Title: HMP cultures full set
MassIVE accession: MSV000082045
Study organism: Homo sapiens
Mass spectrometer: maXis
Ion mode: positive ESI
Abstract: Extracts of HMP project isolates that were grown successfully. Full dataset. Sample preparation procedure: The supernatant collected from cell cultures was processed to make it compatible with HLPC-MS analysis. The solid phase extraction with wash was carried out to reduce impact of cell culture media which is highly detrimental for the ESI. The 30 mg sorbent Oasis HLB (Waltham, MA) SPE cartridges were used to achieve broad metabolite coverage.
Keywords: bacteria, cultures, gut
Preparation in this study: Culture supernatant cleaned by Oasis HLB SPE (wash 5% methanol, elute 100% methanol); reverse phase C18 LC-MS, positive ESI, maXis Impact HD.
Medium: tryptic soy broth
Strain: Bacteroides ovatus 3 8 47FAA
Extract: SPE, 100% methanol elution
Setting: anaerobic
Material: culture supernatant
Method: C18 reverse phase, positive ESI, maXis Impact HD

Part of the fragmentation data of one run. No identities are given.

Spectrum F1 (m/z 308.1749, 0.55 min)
peak_list = {308.1749: 999, 195.1150: 505, 167.1199: 153, 125.0721: 102, 98.0603: 52, 196.1181: 42, 120.0827: 26, 86.0974: 26, 84.0816: 25, 168.1231: 21}

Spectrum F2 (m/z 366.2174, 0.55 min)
peak_list = {251.1531: 999, 223.1576: 603, 110.0722: 558, 178.1360: 248, 366.2148: 214, 203.1060: 110, 252.1553: 93, 224.1591: 57, 229.1565: 54, 136.0766: 49, 138.0666: 48, 116.0716: 45}

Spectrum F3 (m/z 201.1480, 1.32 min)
peak_list = {86.0963: 999, 157.1089: 639, 174.1345: 487, 132.1039: 280, 127.0377: 116, 129.1146: 82, 183.1536: 77, 112.0853: 70, 159.0637: 55, 156.1082: 54, 79.0547: 48, 110.0714: 48, 147.1135: 48, 138.1275: 44, 87.0745: 41, 114.0913: 41}

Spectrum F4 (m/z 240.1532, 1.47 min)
peak_list = {86.0962: 999, 156.0768: 792, 110.0718: 347, 199.1806: 154, 235.1197: 154, 236.1225: 80, 157.0814: 79, 166.0628: 64, 116.0702: 47, 175.1198: 45, 155.0833: 43, 191.1305: 43, 144.0995: 42, 166.0360: 41}

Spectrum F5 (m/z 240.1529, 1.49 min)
peak_list = {86.0960: 999, 156.0766: 960, 110.0700: 424, 235.1180: 221, 199.1808: 162, 166.0643: 107, 87.0988: 81, 111.0711: 69, 211.1396: 60, 157.0766: 50}

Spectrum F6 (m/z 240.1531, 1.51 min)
peak_list = {86.0964: 999, 156.0770: 632, 110.0716: 462, 235.1186: 205, 87.1002: 106, 199.1771: 96, 207.1289: 66, 157.0727: 61, 111.0689: 45, 183.1463: 43}

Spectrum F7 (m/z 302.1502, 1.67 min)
peak_list = {302.1517: 999, 205.0974: 243, 116.0701: 163, 146.0586: 154, 188.0712: 142, 157.1327: 111, 86.0962: 102, 159.0912: 72, 130.0654: 69, 185.1297: 45, 84.0812: 44, 156.0814: 42, 125.0720: 37, 142.0647: 32, 206.1025: 32, 120.0794: 28, 110.0684: 27, 201.1193: 27, 170.0626: 25, 183.0909: 25, 144.0795: 24, 115.0422: 22, 146.0259: 22, 291.6805: 18, 284.1820: 18, 175.1201: 17, 284.1386: 16, 115.0861: 15, 143.0744: 15, 147.1095: 15, 114.0877: 15, 189.0732: 15, 89.0566: 14, 211.1476: 14, 118.0611: 14, 261.1039: 14}

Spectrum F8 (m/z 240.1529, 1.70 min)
peak_list = {86.0963: 999, 110.0704: 642, 166.0614: 341, 87.0996: 147, 156.0748: 126, 234.1262: 123, 105.0720: 89, 178.1379: 80, 206.7580: 70, 150.9959: 67, 84.0790: 63, 194.1074: 63, 223.1604: 63, 140.0567: 60, 125.1106: 58, 129.0975: 56, 116.0688: 53, 190.1427: 53, 111.0643: 51, 155.0757: 51, 212.0984: 51, 82.0675: 50, 122.0721: 50, 126.0943: 50, 138.0648: 50, 160.0928: 50, 211.0578: 50, 133.0836: 48, 199.1798: 48, 212.1718: 48, 101.1000: 44, 120.0900: 44, 80.0480: 43, 128.9843: 43}

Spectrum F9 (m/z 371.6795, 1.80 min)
peak_list = {136.0756: 999, 320.1708: 130, 144.0810: 110, 119.0488: 93, 292.1758: 85, 233.1277: 78, 275.1509: 77, 112.0846: 73, 148.0618: 72, 137.0797: 70, 157.1068: 60, 239.1025: 54, 252.1417: 52, 86.0956: 49}

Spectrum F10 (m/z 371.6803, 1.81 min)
peak_list = {136.0757: 999, 76.0397: 108, 320.1748: 106, 239.1013: 84, 292.1793: 82, 252.1413: 78, 144.0828: 76, 86.0978: 75, 137.0795: 74, 157.1084: 70, 112.0863: 63, 195.1184: 51, 110.0722: 50, 91.0536: 49, 275.1490: 45, 209.1181: 43, 119.0481: 42, 199.1817: 41}

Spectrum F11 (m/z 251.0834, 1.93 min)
peak_list = {251.0847: 999, 86.0964: 291, 130.0885: 222, 206.1183: 210, 110.0739: 206, 190.0730: 183, 183.1555: 179, 132.0818: 167, 129.1022: 163, 214.0885: 163, 149.1160: 140, 196.0602: 136, 127.0825: 128, 188.1019: 128, 198.0548: 128, 211.1495: 128, 132.1020: 120, 244.1555: 117, 249.1477: 117, 102.0533: 113, 193.1376: 109, 97.0278: 105, 161.1006: 105, 189.1366: 105, 86.0610: 101, 223.1586: 101, 99.0786: 97, 113.1054: 97, 216.1320: 97, 229.0889: 97, 98.9751: 93, 109.0741: 93, 110.9755: 93, 231.1604: 93, 133.0966: 86, 87.0999: 82}

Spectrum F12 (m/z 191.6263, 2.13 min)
peak_list = {110.0710: 999, 86.0962: 895, 156.0753: 89, 83.0587: 84, 138.0636: 72, 111.0695: 57, 132.1021: 48, 87.0994: 46, 178.1330: 44}

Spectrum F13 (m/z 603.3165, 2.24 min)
peak_list = {603.3174: 999, 244.1305: 714, 147.0769: 191, 197.1293: 111, 407.1945: 108, 136.0759: 107, 169.1347: 106, 245.1332: 74, 504.2465: 68, 233.1286: 64, 130.0504: 61, 227.1044: 49, 360.1933: 44, 261.1252: 31, 408.1965: 29}

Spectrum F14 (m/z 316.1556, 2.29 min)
peak_list = {272.1267: 999, 229.1466: 350, 200.1437: 209, 112.0827: 178, 183.1188: 172, 188.0880: 152, 104.0499: 142, 129.0979: 117, 213.0808: 115, 86.0928: 115, 227.1058: 99, 273.1279: 91, 255.1005: 75, 84.0414: 71, 195.0701: 64, 141.0973: 57, 130.0450: 57, 84.0778: 54, 120.0756: 51, 157.1028: 43, 183.1441: 42, 115.0820: 42}

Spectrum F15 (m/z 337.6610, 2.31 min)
peak_list = {244.1159: 999, 143.1098: 759, 147.0684: 217, 233.1165: 205, 130.0424: 184, 171.1028: 167, 261.1086: 157, 136.0681: 128, 227.0904: 111, 245.1185: 107, 84.0395: 74, 144.1132: 61, 120.0733: 51, 268.1513: 48}

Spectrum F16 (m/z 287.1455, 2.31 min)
peak_list = {116.0641: 999, 214.1178: 717, 142.0895: 317, 186.1242: 186, 120.0742: 148, 112.0806: 148, 169.0985: 125, 127.0794: 114, 113.0649: 69, 156.0879: 68, 215.1207: 59, 110.0656: 58, 117.0661: 57, 86.0920: 53, 197.0912: 50, 155.0753: 43}

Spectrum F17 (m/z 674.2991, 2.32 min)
peak_list = {244.1107: 999, 504.2068: 782, 674.2988: 212, 505.2100: 210, 147.0648: 166, 233.1109: 138, 245.1129: 112, 261.1035: 80, 130.0394: 55, 268.1447: 55, 431.1971: 53, 227.0852: 43, 143.1065: 42}

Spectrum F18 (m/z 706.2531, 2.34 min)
peak_list = {428.1715: 999, 429.1744: 205, 706.2531: 203, 331.1287: 151, 226.0960: 98, 251.0963: 81, 217.0611: 57, 216.0766: 56, 234.0855: 55, 198.1038: 40, 206.0798: 40}

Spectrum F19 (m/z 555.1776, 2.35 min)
peak_list = {245.0838: 999, 244.0997: 980, 553.2670: 643, 136.0588: 203, 120.0659: 202, 147.0581: 184, 211.1187: 142, 183.1273: 130, 246.0871: 108, 283.1096: 98, 130.0341: 80, 343.1558: 61, 310.1757: 58, 86.0857: 57, 227.0749: 52, 169.1126: 48, 311.1001: 41}

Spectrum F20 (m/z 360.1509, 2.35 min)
peak_list = {229.1267: 999, 360.1516: 330, 104.0398: 203, 229.0730: 110, 230.1292: 103, 201.0803: 100, 217.1065: 57, 120.0662: 46, 86.0850: 46, 245.0967: 40}

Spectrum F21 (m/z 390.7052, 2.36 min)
peak_list = {244.0998: 999, 84.0703: 386, 147.0585: 269, 129.0864: 164, 183.1266: 157, 341.2137: 128, 245.1022: 126, 211.1196: 114, 86.0862: 104, 130.0343: 95, 227.0763: 93, 197.1055: 63, 197.1414: 62, 310.1742: 59, 181.1116: 55, 169.1129: 51, 200.1510: 47, 323.2038: 46, 101.0948: 41}

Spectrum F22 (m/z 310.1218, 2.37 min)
peak_list = {104.0371: 999, 244.1304: 996, 120.0636: 374, 217.1030: 221, 147.0916: 221, 245.0921: 199, 84.0686: 196, 279.0763: 176, 251.0853: 172, 130.0310: 151, 116.0537: 146, 129.0839: 131, 130.0670: 123, 86.0841: 122, 226.1229: 115, 199.0849: 103, 84.0330: 99, 286.1224: 84, 206.0681: 79, 238.0916: 58, 212.1112: 58, 105.0412: 52, 106.0330: 49, 223.0872: 40}

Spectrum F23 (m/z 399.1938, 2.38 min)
peak_list = {229.1172: 999, 86.0816: 242, 143.0942: 160, 201.0892: 147, 171.0836: 141, 230.1189: 126, 215.1041: 90, 116.0505: 63, 110.0514: 59, 183.1181: 56, 284.1496: 55, 129.0787: 51, 185.1325: 49, 120.0599: 46, 84.0657: 43}

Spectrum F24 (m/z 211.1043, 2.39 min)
peak_list = {211.1043: 999, 154.0441: 135, 86.0799: 120, 183.1145: 111, 138.1017: 50, 98.0409: 46, 155.1244: 37, 114.0694: 26, 155.0487: 13, 153.0379: 11, 184.1174: 9, 194.0803: 9, 127.0624: 7, 139.1051: 7, 126.0536: 6}

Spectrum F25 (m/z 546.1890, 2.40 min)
peak_list = {376.1154: 999, 261.0742: 790, 233.0845: 420, 286.1225: 275, 136.0496: 271, 377.1187: 222, 215.0984: 197, 116.0485: 152, 268.1151: 146, 262.0766: 117, 143.0910: 108, 279.0811: 105, 427.1726: 73, 183.1142: 73, 431.1468: 72, 385.1718: 70, 86.0800: 61, 234.0875: 59, 171.0804: 58, 272.1098: 56, 211.1038: 56, 511.1777: 52, 403.1562: 47, 546.1890: 43, 120.0572: 40}

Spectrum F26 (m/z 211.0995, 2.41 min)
peak_list = {211.0994: 999, 86.0779: 112, 183.1105: 98, 154.0410: 79, 98.0390: 48, 138.0986: 41, 155.1214: 27, 114.0667: 17, 184.1136: 12, 155.0456: 10, 153.0324: 9, 194.0747: 8, 127.0590: 7, 87.0814: 7, 195.0515: 7}

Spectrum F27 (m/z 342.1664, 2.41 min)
peak_list = {229.1063: 999, 342.1661: 212, 86.0777: 125, 230.1090: 106, 211.0992: 102, 183.1106: 83}

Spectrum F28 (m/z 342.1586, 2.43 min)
peak_list = {229.1010: 999, 342.1584: 202, 86.0757: 152, 211.0942: 103, 230.1032: 100, 183.1065: 78}

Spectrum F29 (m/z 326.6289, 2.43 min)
peak_list = {244.0721: 999, 185.1214: 422, 86.0760: 340, 169.0938: 227, 147.0420: 209, 213.1102: 176, 197.0823: 167, 310.1400: 156, 227.0487: 155, 130.0192: 141, 245.0747: 113, 84.0244: 68, 191.1024: 48, 186.1241: 43, 211.0953: 42}

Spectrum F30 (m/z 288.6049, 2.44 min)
peak_list = {110.0427: 999, 116.0405: 719, 251.0863: 467, 223.0983: 405, 178.0884: 262, 86.0740: 259, 252.0892: 62, 111.0449: 54, 224.1011: 44, 138.0301: 42, 117.0431: 42}
